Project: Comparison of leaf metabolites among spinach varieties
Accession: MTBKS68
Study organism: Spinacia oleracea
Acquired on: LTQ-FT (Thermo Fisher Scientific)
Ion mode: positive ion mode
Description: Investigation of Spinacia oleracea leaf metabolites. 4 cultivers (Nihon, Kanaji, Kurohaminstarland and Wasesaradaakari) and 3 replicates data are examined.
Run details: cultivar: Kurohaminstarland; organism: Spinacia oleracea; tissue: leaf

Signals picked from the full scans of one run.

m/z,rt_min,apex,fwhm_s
246.122,16.92,2.4e4,21
378.031,16.92,1.6e4,27
205.099,16.95,1.1e4,9
188.019,16.95,7.8e3,11
102.549,16.97,1.5e4,9
143.118,16.97,8.2e3,28
142.097,17.00,1.5e4,18
300.201,17.03,1.5e4,6
406.134,17.06,3.9e4,8
791.892,17.06,3.8e4,8
791.642,17.06,3.6e4,8
389.107,17.06,2.7e4,8
1495.715,17.06,1.1e4,125
380.032,17.11,5.1e4,31
634.116,17.11,4.8e4,8
791.391,17.11,2.1e4,8
224.185,17.11,1.3e4,25
359.750,17.11,1.1e4,14
188.019,17.11,9.6e3,17
375.092,17.14,1.3e4,11
236.184,17.17,2.6e4,18
824.285,17.20,1.5e4,9
386.202,17.23,2.9e4,14
774.241,17.23,2.2e4,12
1119.724,17.23,2.0e4,57
473.201,17.23,1.1e4,12
198.185,17.23,8.6e3,16
474.218,17.26,1.1e4,8
1095.273,17.29,4.5e4,8
1095.874,17.29,4.1e4,8
533.149,17.29,1.6e4,14
550.176,17.34,5.2e4,22
1095.674,17.34,4.7e4,10
1095.072,17.34,3.9e4,10
610.210,17.34,9.7e3,123
810.432,17.37,9.0e3,29
1152.343,17.40,1.7e4,7
791.041,17.40,1.6e4,7
786.248,17.40,1.4e4,7
198.185,17.40,1.1e4,28
207.159,17.40,6.8e3,9
142.097,17.43,1.5e4,39
911.544,17.43,1.1e4,7
609.299,17.43,4.9e3,38
1106.675,17.46,5.3e4,7
1106.274,17.46,4.2e4,7
1106.474,17.46,3.4e4,7
236.184,17.46,3.1e4,9
1106.874,17.46,2.7e4,7
1106.074,17.46,1.9e4,10
224.185,17.46,1.6e4,21
803.224,17.46,1.4e4,7
268.081,17.49,2.1e4,10
324.207,17.49,8.9e3,63
810.934,17.49,7.9e3,41
195.087,17.49,7.8e3,10
266.232,17.52,4.5e4,17
645.249,17.52,4.2e4,10
142.097,17.57,1.5e4,28
389.107,17.57,1.2e4,12
143.118,17.57,7.0e3,36
457.112,17.60,3.6e4,10
188.019,17.66,8.9e3,28
818.412,17.66,5.8e3,23
294.264,17.69,9.3e3,47
195.088,17.69,9.2e3,9
382.029,17.69,8.8e3,46
811.381,17.69,7.6e3,54
1111.681,17.72,4.8e4,8
249.206,17.72,1.5e4,47
612.207,17.72,1.3e4,41
812.419,17.72,6.1e3,16
236.184,17.75,2.8e4,33
391.284,17.75,1.5e4,25
378.042,17.75,5.3e3,52
266.232,17.80,4.0e4,25
440.148,17.80,2.6e4,9
142.097,17.80,1.4e4,18
810.398,17.80,1.3e4,16
810.433,17.80,7.3e3,18
818.271,17.83,3.1e4,14
801.243,17.83,1.1e4,14
1103.703,17.83,5.3e3,28
398.202,17.86,2.4e4,8
951.260,17.90,4.6e4,9
1115.085,17.90,2.0e4,8
224.185,17.93,1.1e4,11
1117.286,17.96,4.7e4,7
607.201,17.96,3.3e4,23
804.292,17.96,1.7e4,23
331.822,17.98,3.7e4,7
408.179,18.03,2.8e4,7
378.030,18.03,1.6e4,12
573.313,18.08,4.6e4,11
344.134,18.08,3.7e4,13
142.097,18.08,2.0e4,21
394.330,18.08,1.4e4,23
637.423,18.14,5.1e4,10
539.622,18.14,2.7e4,26
394.343,18.14,2.0e4,15
609.264,18.14,1.4e4,38
609.299,18.14,1.2e4,15
796.528,18.17,4.3e4,8
377.041,18.17,4.1e4,39
1495.711,18.17,3.1e4,17
359.751,18.17,2.7e4,16
269.810,18.17,2.2e4,8
810.879,18.17,1.8e4,254
637.223,18.20,4.4e4,10
249.206,18.20,1.7e4,38
266.232,18.28,3.4e4,6
631.226,18.28,1.7e4,7
671.181,18.34,3.9e4,7
382.028,18.40,1.2e4,32
406.154,18.40,8.6e3,18
1118.721,18.47,2.5e4,28
951.261,18.47,2.2e4,10
324.207,18.51,7.3e3,18
376.030,18.54,1.9e4,185
224.185,18.54,1.6e4,62
376.042,18.54,1.4e4,32
811.379,18.54,6.0e3,18
541.281,18.57,1.1e4,30
753.065,18.57,5.3e3,11
751.244,18.60,4.5e4,8
803.224,18.60,4.2e4,9
391.284,18.60,1.2e4,28
539.626,18.63,1.7e4,18
359.744,18.63,1.6e4,14
198.185,18.63,1.6e4,19
792.530,18.67,4.2e4,7
792.279,18.67,4.2e4,12
783.042,18.67,4.1e4,9
582.275,18.67,3.7e4,11
1043.278,18.67,3.1e4,8
634.224,18.67,3.0e4,9
1043.442,18.67,2.7e4,7
539.618,18.67,2.4e4,11
359.749,18.67,2.2e4,10
215.849,18.67,1.7e4,12
104.161,18.67,1.5e4,24
269.813,18.67,1.4e4,14
142.097,18.71,3.8e4,10
294.264,18.71,1.4e4,11
266.232,18.75,4.9e4,34
563.233,18.81,3.7e4,7
469.353,18.81,1.3e4,22
198.185,18.81,1.2e4,20
521.201,18.84,4.1e4,10
556.238,18.87,2.6e4,9
995.266,18.95,4.4e4,11
1024.713,18.95,4.3e4,13
609.217,18.95,4.3e4,11
1025.050,18.95,3.8e4,15
491.176,18.95,2.8e4,11
788.296,18.95,2.5e4,9
1007.046,18.98,2.8e4,9
235.182,19.02,1.5e4,13
357.118,19.05,4.9e4,11
610.211,19.05,1.1e4,15
236.184,19.12,2.8e4,40
394.609,19.17,3.0e4,9
790.151,19.17,2.0e4,9
791.231,19.17,2.0e4,9
394.327,19.26,1.5e4,30
810.882,19.26,1.4e4,54
142.097,19.36,2.8e4,41
610.211,19.48,1.1e4,11
378.026,19.52,1.4e4,22
143.118,19.52,8.1e3,35
374.137,19.52,5.0e3,16
1497.798,19.55,9.1e3,12
142.098,19.59,1.9e4,18
706.726,19.59,1.4e4,14
198.185,19.59,1.2e4,18
236.184,19.64,3.3e4,25
266.232,19.67,4.5e4,18
249.206,19.71,1.6e4,27
772.323,19.71,1.0e4,10
142.097,19.74,1.8e4,11
982.364,19.78,1.8e4,11
983.365,19.78,1.6e4,13
541.281,19.78,9.9e3,21
376.045,19.78,4.5e3,11
538.285,19.81,4.4e4,11
540.946,19.86,2.1e4,31
377.041,19.90,3.8e4,100
714.370,19.90,3.0e4,6
1141.325,19.90,2.9e4,17
811.381,19.90,5.3e3,29
983.032,19.93,3.2e4,15
324.207,19.93,6.3e3,21
589.192,20.00,4.0e4,11
714.471,20.00,1.9e4,10
376.032,20.00,1.6e4,38
431.191,20.04,2.9e4,9
347.076,20.04,2.7e4,7
402.104,20.04,2.5e4,9
402.108,20.04,1.7e4,9
402.120,20.04,1.0e4,9
